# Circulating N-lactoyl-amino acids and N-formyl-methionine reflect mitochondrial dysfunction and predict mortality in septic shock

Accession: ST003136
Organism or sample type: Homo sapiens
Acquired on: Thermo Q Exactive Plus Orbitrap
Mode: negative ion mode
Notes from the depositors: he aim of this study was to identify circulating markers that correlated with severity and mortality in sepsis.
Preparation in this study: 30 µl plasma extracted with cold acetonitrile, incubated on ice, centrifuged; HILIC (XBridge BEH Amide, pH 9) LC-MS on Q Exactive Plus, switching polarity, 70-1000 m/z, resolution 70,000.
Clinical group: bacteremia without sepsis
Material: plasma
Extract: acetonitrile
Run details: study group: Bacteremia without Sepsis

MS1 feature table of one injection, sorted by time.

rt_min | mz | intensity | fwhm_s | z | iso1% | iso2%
3.31 | 341.124 | 6.5e4 | 7 | - | - | -
3.31 | 249.088 | 6.5e4 | 9 | - | - | -
3.31 | 257.043 | 6.4e4 | 12 | - | - | -
3.31 | 140.047 | 6.1e4 | 31 | - | - | -
3.31 | 243.046 | 6.0e4 | 12 | - | - | -
3.31 | 352.155 | 5.7e4 | 7 | - | - | -
3.31 | 200.986 | 5.6e4 | 18 | - | - | -
3.31 | 152.072 | 5.6e4 | 12 | - | - | -
3.31 | 363.076 | 5.4e4 | 13 | - | - | -
3.31 | 202.961 | 4.4e4 | 8 | - | - | -
3.33 | 160.842 | 5.4e5 | 27 | - | - | -
3.33 | 162.839 | 5.1e5 | 26 | - | - | -
3.33 | 158.003 | 5.1e5 | 12 | - | - | -
3.33 | 495.297 | 4.2e5 | 20 | - | - | -
3.33 | 135.045 | 4.2e5 | 13 | - | - | -
3.33 | 200.035 | 3.3e5 | 7 | - | - | -
3.33 | 167.035 | 2.7e5 | 13 | - | - | -
3.33 | 276.978 | 2.6e5 | 11 | - | - | -
3.33 | 312.909 | 2.5e5 | 20 | - | - | -
3.33 | 166.835 | 1.9e5 | 13 | - | - | -
3.33 | 222.968 | 1.7e5 | 15 | - | - | -
3.33 | 234.931 | 1.4e5 | 32 | - | - | -
3.33 | 202.032 | 1.2e5 | 7 | - | - | -
3.33 | 509.275 | 1.2e5 | 19 | - | - | -
3.33 | 277.090 | 1.1e5 | 8 | - | - | -
3.33 | 176.961 | 1.1e5 | 11 | - | - | -
3.33 | 184.038 | 1.0e5 | 6 | - | - | -
3.33 | 168.832 | 9.7e4 | 11 | - | - | -
3.33 | 164.836 | 9.3e4 | 30 | - | - | -
3.33 | 249.034 | 9.1e4 | 6 | - | - | -
3.33 | 220.062 | 8.9e4 | 7 | - | - | -
3.33 | 198.077 | 8.3e4 | 9 | - | - | -
3.33 | 178.034 | 8.2e4 | 12 | - | - | -
3.33 | 515.286 | 8.1e4 | 6 | - | - | -
3.33 | 187.061 | 6.6e4 | 8 | - | - | -
3.33 | 250.982 | 6.5e4 | 9 | - | - | -
3.33 | 186.002 | 6.3e4 | 5 | - | - | -
3.33 | 161.842 | 6.0e4 | 23 | - | - | -
3.33 | 355.143 | 5.5e4 | 7 | - | - | -
3.33 | 280.938 | 5.0e4 | 11 | - | - | -
3.33 | 236.928 | 5.0e4 | 20 | - | - | -
3.35 | 208.935 | 5.8e5 | 12 | - | - | -
3.35 | 252.942 | 5.6e5 | 24 | - | - | -
3.35 | 254.939 | 2.2e5 | 24 | - | - | -
3.35 | 132.868 | 1.8e5 | 49 | - | - | -
3.35 | 230.013 | 1.7e5 | 6 | - | - | -
3.35 | 166.984 | 1.1e5 | 18 | - | - | -
3.35 | 329.923 | 9.8e4 | 17 | - | - | -
3.35 | 209.934 | 7.1e4 | 10 | - | - | -
3.35 | 181.062 | 6.9e4 | 11 | - | - | -
3.35 | 159.041 | 6.3e4 | 8 | - | - | -
3.35 | 119.050 | 5.4e4 | 8 | - | - | -
3.35 | 214.997 | 4.9e4 | 13 | - | - | -
3.37 | 346.092 | 3.0e5 | 8 | 1 | 15 | 36
3.37 | 210.932 | 2.3e5 | 11 | - | - | -
3.37 | 251.945 | 1.3e5 | 24 | - | - | -
3.37 | 253.942 | 8.9e4 | 36 | - | - | -
3.37 | 627.375 | 8.1e4 | 16 | - | - | -
3.37 | 278.975 | 7.8e4 | 11 | - | - | -
3.37 | 280.079 | 5.7e4 | 8 | - | - | -
3.39 | 330.919 | 5.1e5 | 18 | 1 | 26 | 42
3.39 | 310.116 | 2.3e5 | 8 | - | - | -
3.39 | 367.055 | 9.9e4 | 10 | - | - | -
3.39 | 314.906 | 9.0e4 | 17 | - | - | -
3.39 | 313.908 | 5.4e4 | 20 | - | - | -
3.39 | 442.199 | 5.3e4 | 13 | - | - | -
3.39 | 159.845 | 5.0e4 | 19 | - | - | -
3.39 | 246.114 | 4.6e4 | 6 | - | - | -
3.39 | 286.912 | 4.5e4 | 13 | - | - | -
3.41 | 245.078 | 9.5e5 | 8 | 1 | 11 | -
3.41 | 385.029 | 1.5e5 | 8 | - | - | -
3.41 | 282.052 | 1.1e5 | 8 | - | - | -
3.41 | 172.958 | 6.1e4 | 19 | - | - | -
3.41 | 259.921 | 5.2e4 | 18 | - | - | -
3.41 | 70.265 | 4.7e4 | 6 | - | - | -
3.41 | 387.025 | 4.6e4 | 7 | - | - | -
3.41 | 288.996 | 4.1e4 | 6 | - | - | -
3.43 | 185.022 | 5.3e5 | 13 | 1 | 6 | 30
3.43 | 258.921 | 2.9e5 | 20 | - | - | -
3.43 | 253.019 | 1.4e5 | 12 | - | - | -
3.43 | 305.099 | 1.3e5 | 10 | - | - | -
3.43 | 276.932 | 1.1e5 | 25 | - | - | -
3.43 | 97.005 | 1.0e5 | 9 | - | - | -
3.43 | 276.055 | 8.0e4 | 10 | - | - | -
3.43 | 195.011 | 4.3e4 | 6 | - | - | -
3.45 | 114.031 | 1.6e5 | 10 | - | - | -
3.45 | 193.013 | 1.3e5 | 10 | - | - | -
3.45 | 281.068 | 7.1e4 | 10 | - | - | -
3.45 | 337.669 | 3.8e4 | 10 | - | - | -
3.47 | 137.036 | 2.2e5 | 11 | - | - | -
3.47 | 227.202 | 4.1e4 | 16 | - | - | -
3.49 | 293.055 | 6.8e5 | 9 | 1 | 13 | 36
3.49 | 257.078 | 5.0e5 | 10 | 1 | 12 | -
3.49 | 248.024 | 1.4e5 | 11 | - | - | -
3.51 | 356.175 | 1.2e5 | 6 | - | - | -
3.51 | 599.321 | 9.3e4 | 5 | - | - | -
3.51 | 240.065 | 4.4e4 | 14 | - | - | -
3.53 | 619.289 | 6.9e5 | 6 | 1 | 35 | 11
3.53 | 151.040 | 2.0e5 | 44 | - | - | -
3.53 | 589.304 | 6.0e4 | 7 | - | - | -
3.53 | 257.925 | 4.9e4 | 19 | - | - | -
3.53 | 356.916 | 4.3e4 | 17 | - | - | -
3.55 | 215.015 | 8.9e5 | 8 | 1 | 6 | 36
3.55 | 422.186 | 3.7e5 | 5 | - | - | -
3.55 | 597.305 | 1.1e5 | 6 | - | - | -
3.55 | 301.120 | 8.9e4 | 8 | - | - | -
3.55 | 200.951 | 8.0e4 | 20 | - | - | -
3.55 | 332.077 | 7.8e4 | 8 | - | - | -
3.55 | 239.060 | 5.4e4 | 7 | - | - | -
3.55 | 188.035 | 4.6e4 | 7 | - | - | -
3.55 | 232.925 | 4.5e4 | 17 | - | - | -
3.55 | 411.108 | 3.8e4 | 5 | - | - | -
3.57 | 595.289 | 5.3e5 | 5 | 1 | 29 | -
3.57 | 344.157 | 3.9e5 | 6 | 2 | 31 | -
3.57 | 278.055 | 1.3e5 | 8 | - | - | -
3.57 | 199.954 | 1.2e5 | 20 | - | - | -
3.57 | 515.286 | 1.1e5 | 5 | - | - | -
3.57 | 481.219 | 6.4e4 | 5 | - | - | -
3.57 | 462.989 | 3.9e4 | 13 | - | - | -
3.59 | 479.229 | 1.2e5 | 6 | - | - | -
3.59 | 303.082 | 9.6e4 | 5 | - | - | -
3.59 | 301.070 | 8.2e4 | 7 | - | - | -
3.59 | 118.059 | 5.0e4 | 16 | - | - | -
3.59 | 328.484 | 4.4e4 | 16 | - | - | -
3.59 | 204.030 | 4.3e4 | 12 | - | - | -
3.59 | 195.114 | 4.3e4 | 6 | - | - | -
3.61 | 180.053 | 5.1e5 | 8 | - | - | -
3.61 | 319.166 | 2.0e5 | 6 | - | - | -
3.61 | 156.067 | 1.2e5 | 18 | - | - | -
3.61 | 352.155 | 1.1e5 | 7 | - | - | -
3.61 | 221.084 | 5.7e4 | 5 | - | - | -
3.63 | 550.246 | 3.9e5 | 6 | 1 | 21 | -
3.63 | 88.004 | 3.7e5 | 7 | - | - | -
3.63 | 281.616 | 3.5e5 | 7 | - | - | -
3.63 | 350.088 | 3.1e5 | 5 | 1 | 13 | -
3.63 | 197.958 | 2.3e5 | 24 | - | - | -
3.63 | 201.035 | 2.1e5 | 17 | - | - | -
3.63 | 631.327 | 2.0e5 | 6 | - | - | -
3.63 | 252.088 | 2.0e5 | 6 | - | - | -
3.63 | 267.035 | 1.8e5 | 18 | - | - | -
3.63 | 127.015 | 1.6e5 | 10 | - | - | -
3.63 | 462.177 | 1.4e5 | 7 | - | - | -
3.63 | 595.350 | 1.3e5 | 6 | - | - | -
3.63 | 479.203 | 1.2e5 | 6 | - | - | -
3.63 | 282.615 | 1.1e5 | 5 | - | - | -
3.63 | 184.098 | 1.0e5 | 6 | - | - | -
3.63 | 343.149 | 1.0e5 | 7 | - | - | -
3.63 | 476.183 | 9.3e4 | 7 | - | - | -
3.63 | 293.066 | 9.3e4 | 7 | - | - | -
3.63 | 217.062 | 7.4e4 | 15 | - | - | -
3.63 | 216.030 | 6.3e4 | 6 | - | - | -
3.63 | 695.332 | 6.1e4 | 12 | - | - | -
3.63 | 104.026 | 5.8e4 | 6 | - | - | -
3.63 | 127.943 | 5.2e4 | 17 | - | - | -
3.63 | 96.960 | 4.9e4 | 5 | - | - | -
3.63 | 333.171 | 4.6e4 | 5 | - | - | -
3.65 | 70.946 | 8.5e5 | 20 | - | - | -
3.65 | 199.038 | 6.7e5 | 15 | - | - | -
3.65 | 129.056 | 6.2e5 | 12 | 1 | 12 | -
3.65 | 140.976 | 5.0e5 | 23 | - | - | -
3.65 | 142.973 | 4.9e5 | 26 | - | - | -
3.65 | 139.985 | 3.2e5 | 9 | - | - | -
3.65 | 89.970 | 2.6e5 | 25 | - | - | -
3.65 | 195.976 | 2.3e5 | 26 | - | - | -
3.65 | 74.940 | 1.9e5 | 24 | - | - | -
3.65 | 123.949 | 1.4e5 | 22 | - | - | -
3.65 | 106.923 | 1.1e5 | 22 | - | - | -
3.65 | 303.012 | 1.1e5 | 15 | - | - | -
3.65 | 123.048 | 1.1e5 | 12 | - | - | -
3.65 | 242.117 | 8.8e4 | 9 | - | - | -
3.65 | 946.009 | 6.6e4 | 6 | - | - | -
3.65 | 694.000 | 5.6e4 | 7 | - | - | -
3.65 | 133.061 | 5.2e4 | 12 | - | - | -
3.65 | 126.056 | 4.1e4 | 12 | - | - | -
3.67 | 72.943 | 8.7e5 | 25 | - | - | -
3.67 | 134.013 | 4.4e5 | 11 | - | - | -
3.67 | 219.114 | 4.1e5 | 5 | - | - | -
3.67 | 87.973 | 3.7e5 | 25 | - | - | -
3.67 | 245.093 | 3.5e5 | 5 | - | - | -
3.67 | 611.380 | 3.4e5 | 8 | 1 | 35 | -
3.67 | 629.312 | 3.3e5 | 6 | - | - | -
3.67 | 119.045 | 2.7e5 | 13 | - | - | -
3.67 | 302.114 | 2.4e5 | 5 | - | - | -
3.67 | 429.241 | 1.9e5 | 5 | - | - | -
3.67 | 593.334 | 1.7e5 | 11 | - | - | -
3.67 | 197.973 | 1.5e5 | 19 | - | - | -
3.67 | 125.036 | 1.4e5 | 8 | - | - | -
3.67 | 265.448 | 1.4e5 | 6 | - | - | -
3.67 | 107.050 | 1.4e5 | 6 | - | - | -
3.67 | 261.613 | 1.3e5 | 4 | - | - | -
3.67 | 317.151 | 1.1e5 | 8 | - | - | -
3.67 | 120.049 | 1.0e5 | 12 | - | - | -
3.67 | 838.006 | 9.2e4 | 18 | 1 | 59 | 83
3.67 | 335.102 | 8.9e4 | 11 | - | - | -
3.67 | 108.920 | 7.7e4 | 20 | - | - | -
3.67 | 242.961 | 6.8e4 | 18 | - | - | -
3.69 | 117.019 | 9.1e5 | 9 | - | - | -
3.69 | 319.059 | 7.1e5 | 6 | - | - | -
3.69 | 196.029 | 6.7e5 | 6 | - | - | -
3.69 | 286.115 | 4.8e5 | 8 | - | - | -
3.69 | 159.066 | 3.4e5 | 8 | - | - | -
3.69 | 173.082 | 3.2e5 | 9 | - | - | -
3.69 | 105.019 | 3.0e5 | 9 | - | - | -
3.69 | 321.056 | 2.7e5 | 5 | - | - | -
3.69 | 130.051 | 2.2e5 | 14 | - | - | -
3.69 | 112.015 | 2.1e5 | 12 | - | - | -
3.69 | 193.979 | 2.0e5 | 25 | - | - | -
3.69 | 108.030 | 2.0e5 | 9 | - | - | -
3.69 | 175.025 | 1.7e5 | 14 | - | - | -
3.69 | 125.946 | 1.5e5 | 22 | - | - | -
3.69 | 157.062 | 1.2e5 | 7 | - | - | -
3.69 | 627.296 | 1.2e5 | 8 | - | - | -
3.69 | 591.319 | 1.2e5 | 12 | - | - | -
3.69 | 143.071 | 1.1e5 | 35 | - | - | -
3.69 | 201.113 | 1.1e5 | 8 | - | - | -
3.69 | 91.051 | 1.1e5 | 17 | - | - | -
3.69 | 138.056 | 1.1e5 | 11 | - | - | -
3.69 | 90.010 | 8.9e4 | 26 | - | - | -
3.69 | 242.997 | 7.1e4 | 5 | - | - | -
3.69 | 498.324 | 7.1e4 | 16 | - | - | -
3.69 | 943.512 | 6.9e4 | 9 | - | - | -
3.69 | 253.218 | 6.6e4 | 15 | - | - | -
3.69 | 121.044 | 6.2e4 | 7 | - | - | -
3.69 | 266.039 | 5.4e4 | 13 | - | - | -
3.71 | 158.082 | 9.7e5 | 5 | 1 | 9 | -
3.71 | 307.554 | 9.3e5 | 4 | 2 | 19 | -
3.71 | 105.053 | 8.9e5 | 5 | - | - | -
3.71 | 94.981 | 8.1e5 | 4 | - | - | -
3.71 | 79.957 | 7.7e5 | 5 | - | - | -
3.71 | 188.093 | 7.5e5 | 4 | - | - | -
3.71 | 88.004 | 6.6e5 | 8 | - | - | -
3.71 | 112.999 | 6.5e5 | 9 | - | - | -
3.71 | 129.036 | 6.5e5 | 5 | - | - | -
3.71 | 220.114 | 6.3e5 | 4 | - | - | -
3.71 | 144.067 | 5.7e5 | 5 | 1 | 10 | -
3.71 | 337.168 | 5.4e5 | 5 | - | - | -
3.71 | 112.986 | 5.3e5 | 12 | - | - | -
3.71 | 336.160 | 5.2e5 | 5 | 2 | 30 | -
3.71 | 199.061 | 4.8e5 | 5 | - | - | -
3.71 | 296.617 | 4.4e5 | 9 | 2 | 25 | -
3.71 | 74.025 | 4.0e5 | 15 | - | - | -
3.71 | 275.094 | 4.0e5 | 7 | - | - | -
3.71 | 126.031 | 3.9e5 | 11 | - | - | -
3.71 | 132.055 | 3.5e5 | 5 | - | - | -
3.71 | 145.014 | 3.3e5 | 8 | - | - | -
3.71 | 255.160 | 3.3e5 | 6 | - | - | -
3.71 | 196.047 | 3.0e5 | 4 | - | - | -
3.71 | 161.082 | 2.9e5 | 4 | - | - | -
3.71 | 616.115 | 2.8e5 | 4 | - | - | -
3.71 | 187.098 | 2.8e5 | 8 | - | - | -
3.71 | 99.045 | 2.8e5 | 5 | - | - | -
3.71 | 125.991 | 2.7e5 | 5 | - | - | -
3.71 | 347.047 | 2.7e5 | 4 | - | - | -
3.71 | 191.092 | 2.7e5 | 4 | - | - | -
3.71 | 85.030 | 2.6e5 | 6 | - | - | -
3.71 | 170.082 | 2.5e5 | 5 | - | - | -
3.71 | 143.035 | 2.5e5 | 6 | - | - | -
3.71 | 180.012 | 2.4e5 | 4 | - | - | -
3.71 | 279.233 | 2.4e5 | 13 | 1 | 24 | -
3.71 | 277.096 | 2.2e5 | 6 | - | - | -
3.71 | 167.066 | 2.2e5 | 6 | - | - | -
3.71 | 172.061 | 2.2e5 | 5 | - | - | -
3.71 | 309.055 | 2.1e5 | 4 | - | - | -
3.71 | 269.176 | 2.0e5 | 5 | - | - | -
3.71 | 152.002 | 1.7e5 | 5 | - | - | -
3.71 | 649.324 | 1.7e5 | 6 | - | - | -
3.71 | 257.176 | 1.7e5 | 5 | - | - | -
3.71 | 517.221 | 1.7e5 | 5 | - | - | -
3.71 | 210.063 | 1.7e5 | 4 | - | - | -
3.71 | 323.134 | 1.7e5 | 9 | - | - | -
3.71 | 250.024 | 1.3e5 | 5 | - | - | -
3.71 | 295.051 | 1.2e5 | 6 | - | - | -
3.71 | 337.177 | 1.2e5 | 15 | - | - | -
3.71 | 114.056 | 1.2e5 | 13 | - | - | -
3.71 | 357.083 | 1.1e5 | 4 | - | - | -
3.71 | 359.135 | 1.1e5 | 7 | - | - | -
3.71 | 157.051 | 1.0e5 | 18 | - | - | -
3.71 | 115.004 | 8.2e4 | 14 | - | - | -
3.71 | 99.926 | 8.1e4 | 24 | - | - | -
3.71 | 121.033 | 7.3e4 | 11 | - | - | -
3.71 | 123.020 | 6.8e4 | 13 | - | - | -
3.71 | 328.002 | 6.5e4 | 8 | - | - | -
3.71 | 163.061 | 6.3e4 | 8 | - | - | -
3.71 | 138.020 | 5.4e4 | 14 | - | - | -
3.71 | 141.031 | 5.0e4 | 30 | - | - | -
3.73 | 142.051 | 9.1e5 | 12 | 1 | 11 | -
3.73 | 159.030 | 8.6e5 | 5 | - | - | -
3.73 | 195.033 | 8.0e5 | 6 | - | - | -
3.73 | 129.056 | 7.2e5 | 12 | 1 | 11 | -
3.73 | 90.019 | 6.8e5 | 22 | - | - | -
3.73 | 183.139 | 6.5e5 | 5 | - | - | -
3.73 | 180.034 | 5.6e5 | 5 | - | - | -
3.73 | 283.264 | 3.7e5 | 17 | 1 | 25 | -
3.73 | 144.030 | 3.5e5 | 5 | - | - | -
3.73 | 204.070 | 3.3e5 | 5 | - | - | -
3.73 | 251.021 | 3.3e5 | 7 | - | - | -
3.73 | 234.081 | 3.2e5 | 6 | - | - | -
3.73 | 210.033 | 2.7e5 | 5 | - | - | -
3.73 | 253.145 | 2.6e5 | 12 | - | - | -
3.73 | 225.008 | 2.3e5 | 4 | - | - | -
3.73 | 278.113 | 2.3e5 | 5 | - | - | -
3.73 | 98.036 | 2.3e5 | 11 | - | - | -
3.73 | 187.061 | 2.1e5 | 9 | - | - | -
3.73 | 281.249 | 2.0e5 | 13 | - | - | -
3.73 | 157.087 | 2.0e5 | 13 | - | - | -
3.73 | 182.950 | 1.9e5 | 10 | - | - | -
3.73 | 112.040 | 1.8e5 | 12 | - | - | -
3.73 | 305.151 | 1.7e5 | 8 | - | - | -
3.73 | 284.991 | 1.7e5 | 5 | - | - | -
3.73 | 228.043 | 1.6e5 | 5 | - | - | -
3.73 | 254.039 | 1.5e5 | 5 | - | - | -
3.73 | 72.009 | 1.4e5 | 37 | - | - | -
3.73 | 159.103 | 1.3e5 | 9 | - | - | -
3.73 | 134.865 | 1.2e5 | 49 | - | - | -
3.73 | 206.017 | 1.1e5 | 11 | - | - | -
3.73 | 88.041 | 1.1e5 | 19 | - | - | -
3.73 | 269.212 | 1.1e5 | 19 | - | - | -
3.73 | 110.025 | 9.9e4 | 23 | - | - | -
3.73 | 171.066 | 9.3e4 | 13 | - | - | -
3.73 | 139.051 | 7.4e4 | 12 | - | - | -
3.75 | 131.035 | 6.4e5 | 11 | - | - | -
3.75 | 115.040 | 5.5e5 | 14 | - | - | -
3.75 | 287.123 | 4.7e5 | 6 | 2 | 27 | -
3.75 | 330.919 | 4.4e5 | 6 | - | - | -
3.75 | 158.046 | 3.2e5 | 6 | - | - | -
3.75 | 253.083 | 2.0e5 | 5 | - | - | -
3.75 | 314.056 | 1.7e5 | 6 | - | - | -
3.75 | 271.625 | 1.6e5 | 9 | - | - | -
3.75 | 111.045 | 1.4e5 | 6 | - | - | -
3.75 | 328.998 | 1.4e5 | 11 | - | - | -
3.75 | 190.018 | 1.3e5 | 6 | - | - | -
3.75 | 406.975 | 9.2e4 | 5 | - | - | -
3.75 | 171.103 | 9.1e4 | 25 | - | - | -
3.75 | 316.660 | 7.2e4 | 9 | - | - | -
3.75 | 124.040 | 6.5e4 | 27 | - | - | -
3.75 | 220.887 | 6.0e4 | 27 | - | - | -
3.77 | 305.055 | 4.4e5 | 8 | - | - | -
3.77 | 479.229 | 3.1e5 | 8 | 1 | 31 | -
3.77 | 322.093 | 3.1e5 | 5 | - | - | -
3.77 | 239.040 | 1.6e5 | 5 | - | - | -
3.77 | 243.087 | 1.4e5 | 9 | - | - | -
3.77 | 183.052 | 1.2e5 | 17 | - | - | -
3.77 | 110.036 | 1.1e5 | 8 | - | - | -
3.77 | 487.238 | 8.9e4 | 5 | - | - | -
3.77 | 314.905 | 7.8e4 | 6 | - | - | -
3.79 | 233.084 | 8.7e5 | 7 | 1 | 7 | -
3.79 | 207.014 | 4.4e5 | 11 | - | - | -
3.79 | 100.004 | 4.0e5 | 7 | - | - | -
3.79 | 236.103 | 3.8e5 | 7 | - | - | -
3.79 | 262.014 | 3.6e5 | 6 | - | - | -
3.79 | 230.023 | 2.9e5 | 5 | - | - | -
3.79 | 164.023 | 2.9e5 | 8 | - | - | -
3.79 | 259.013 | 2.7e5 | 7 | - | - | -
3.79 | 232.087 | 1.8e5 | 7 | - | - | -
3.79 | 303.135 | 1.8e5 | 5 | - | - | -
3.79 | 243.160 | 1.8e5 | 11 | - | - | -
3.79 | 150.056 | 1.5e5 | 7 | - | - | -
3.79 | 325.165 | 1.4e5 | 6 | - | - | -
3.79 | 307.052 | 1.2e5 | 6 | - | - | -
3.79 | 122.025 | 9.5e4 | 34 | - | - | -
3.79 | 143.131 | 9.3e4 | 6 | - | - | -
3.79 | 391.209 | 7.4e4 | 7 | - | - | -
3.81 | 224.028 | 9.1e5 | 8 | - | - | -
3.81 | 137.024 | 7.5e5 | 6 | - | - | -
3.81 | 208.935 | 5.8e5 | 7 | - | - | -
3.81 | 267.045 | 3.9e5 | 7 | - | - | -
3.81 | 597.365 | 3.7e5 | 6 | 1 | 36 | -
3.81 | 242.044 | 2.7e5 | 7 | - | - | -
3.81 | 289.039 | 2.6e5 | 5 | - | - | -
3.81 | 210.932 | 2.5e5 | 7 | - | - | -
3.81 | 163.007 | 2.2e5 | 10 | - | - | -
3.81 | 303.002 | 2.1e5 | 7 | - | - | -
3.81 | 500.279 | 2.0e5 | 7 | - | - | -
3.81 | 232.976 | 1.7e5 | 5 | - | - | -
3.81 | 226.024 | 1.7e5 | 7 | - | - | -
3.81 | 277.145 | 1.4e5 | 6 | - | - | -
3.81 | 168.041 | 1.2e5 | 7 | - | - | -
3.81 | 327.162 | 1.1e5 | 5 | - | - | -
3.81 | 223.055 | 9.8e4 | 5 | - | - | -
3.81 | 235.106 | 9.4e4 | 6 | - | - | -
3.81 | 130.087 | 8.6e4 | 11 | - | - | -
3.81 | 136.040 | 7.0e4 | 19 | - | - | -
3.81 | 187.121 | 6.8e4 | 5 | - | - | -
3.81 | 177.040 | 4.3e4 | 10 | - | - | -
3.83 | 96.970 | 9.4e5 | 19 | - | - | -
3.83 | 162.842 | 9.0e5 | 10 | - | - | -
3.83 | 116.929 | 8.5e5 | 19 | - | - | -
3.83 | 158.119 | 8.3e5 | 7 | - | - | -
3.83 | 164.840 | 7.9e5 | 8 | - | - | -
3.83 | 262.039 | 7.5e5 | 6 | - | - | -
3.83 | 194.906 | 6.8e5 | 14 | - | - | -
3.83 | 227.104 | 5.2e5 | 6 | - | - | -
3.83 | 160.936 | 5.2e5 | 5 | - | - | -
3.83 | 315.042 | 4.9e5 | 11 | 1 | 11 | -
3.83 | 197.046 | 4.1e5 | 7 | - | - | -
3.83 | 220.971 | 3.6e5 | 10 | - | - | -
3.83 | 539.250 | 3.6e5 | 4 | - | - | -
3.83 | 166.835 | 3.1e5 | 7 | - | - | -
3.83 | 272.105 | 2.7e5 | 5 | - | - | -
3.83 | 343.995 | 2.4e5 | 8 | - | - | -
